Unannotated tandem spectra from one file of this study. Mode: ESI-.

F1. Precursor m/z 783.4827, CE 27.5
strong (>30%): 111.892 135.086 303.148 642.837 738.495

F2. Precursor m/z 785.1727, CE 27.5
strong (>30%): 121.028 209.045
medium (5-30%): 313.072 401.088

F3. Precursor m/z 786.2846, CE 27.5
strong (>30%): 120.044 150.055 319.131 673.256 691.262 723.289
medium (5-30%): 94.029 96.959 108.044 138.055 168.066 278.072 293.094 301.122 337.083 339.100 374.153 392.163 501.156 566.216 659.237 705.282

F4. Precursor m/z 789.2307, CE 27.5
strong (>30%): 96.959

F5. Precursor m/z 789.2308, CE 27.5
strong (>30%): 96.959

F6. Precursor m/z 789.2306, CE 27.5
strong (>30%): 96.959
weak (<5%): 691.265

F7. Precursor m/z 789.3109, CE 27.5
strong (>30%): 96.959 319.130 695.284 713.294
medium (5-30%): 121.076 133.076 135.092 145.076 213.103 229.098 239.119 255.113 285.041 286.044 301.119 416.163 461.070 651.299 669.305 683.280 727.316 745.316

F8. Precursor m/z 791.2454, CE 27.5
strong (>30%): 96.959

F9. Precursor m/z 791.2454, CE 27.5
strong (>30%): 96.959

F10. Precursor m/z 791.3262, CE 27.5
strong (>30%): 96.959

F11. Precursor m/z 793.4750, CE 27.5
strong (>30%): 209.118 249.186 307.192 325.202 543.281
medium (5-30%): 59.012 71.012 89.023 101.023 125.096 153.091 163.112 171.102 178.099 185.117 197.118 253.092 289.181 525.269 561.292 775.462 793.480

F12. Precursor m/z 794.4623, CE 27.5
strong (>30%): 78.958 267.197 293.176 311.186 794.463
medium (5-30%): 140.011 152.995 196.037 249.187 275.166 293.207 303.233 490.222
weak (<5%): 561.424

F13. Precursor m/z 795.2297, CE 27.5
strong (>30%): 253.072 297.062 537.141
medium (5-30%): 211.076 279.051 449.161
weak (<5%): 254.075 342.111 493.150 538.143

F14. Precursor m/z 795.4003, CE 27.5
strong (>30%): 59.012 141.016
medium (5-30%): 255.233 397.135
weak (<5%): 337.236 437.126 675.358

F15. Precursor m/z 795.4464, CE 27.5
strong (>30%): 416.304 460.748 481.853 756.539

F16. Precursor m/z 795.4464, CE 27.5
strong (>30%): 154.176 156.949 291.198 310.380 531.898 570.833

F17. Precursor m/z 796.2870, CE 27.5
strong (>30%): 134.060 152.071 319.130 643.242 675.268
medium (5-30%): 106.065 122.060 136.076 150.055 201.103 229.098 245.129 278.107 301.120 323.104 374.151 392.163 416.162 581.242 599.251 625.231 657.258

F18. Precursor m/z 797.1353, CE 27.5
strong (>30%): 524.038 525.047 543.059 557.039 797.134
medium (5-30%): 117.893 215.890 246.131 300.672 433.990 453.906 556.031 610.336

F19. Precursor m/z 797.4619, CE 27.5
strong (>30%): 130.829 165.214 205.096 249.996 285.039 301.357 305.769 434.481 536.831 719.309

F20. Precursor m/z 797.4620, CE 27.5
strong (>30%): 77.920 84.917 93.888 98.031 150.871 214.275 388.038 401.133 481.569 549.889 613.349 750.947

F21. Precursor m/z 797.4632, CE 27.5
strong (>30%): 63.068 140.104 237.890 557.511

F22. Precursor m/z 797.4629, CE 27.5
strong (>30%): 124.086 163.002 406.128 438.036

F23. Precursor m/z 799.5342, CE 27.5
strong (>30%): 121.028
medium (5-30%): 677.498

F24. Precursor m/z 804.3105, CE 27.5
strong (>30%): 710.283 728.294
medium (5-30%): 133.076 136.040 148.112 150.055 175.123 201.102 229.098 319.130 372.136 432.159 627.245 666.295 698.280 760.322
weak (<5%): 96.959 100.039 168.065 301.119 446.174

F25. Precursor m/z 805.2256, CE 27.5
strong (>30%): 96.959
medium (5-30%): 335.125

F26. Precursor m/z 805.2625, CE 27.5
strong (>30%): 96.959

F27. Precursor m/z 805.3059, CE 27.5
strong (>30%): 96.959 319.130 699.278 711.279 729.289 761.315
medium (5-30%): 59.012 119.060 122.060 149.071 150.055 201.102 229.098 239.119 301.119 335.124 374.154 392.161 432.155 667.292 731.305 743.307

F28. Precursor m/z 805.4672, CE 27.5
strong (>30%): 61.987 104.047 129.951 157.897 213.202 782.185

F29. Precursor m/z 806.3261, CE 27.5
strong (>30%): 175.123 652.279 670.289 702.314 712.300 730.310
medium (5-30%): 94.028 96.959 120.081 133.076 148.112 201.103 263.083 264.091 277.099 279.114 291.114 292.121 293.129 556.230 700.300 762.337

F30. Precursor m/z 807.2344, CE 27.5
strong (>30%): 128.034 143.045 306.077 468.178 500.150 502.166 807.235
medium (5-30%): 58.028 74.023 99.055 106.041 123.055 160.007 174.092 179.045 212.108 238.124 272.090 280.134 324.124 450.169 534.141

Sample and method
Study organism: Marchantia polymorpha
Mass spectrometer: Q Exactive
Project: Reference metabolome of Marchantia polymorpha, several tissues, redundant spectra removed
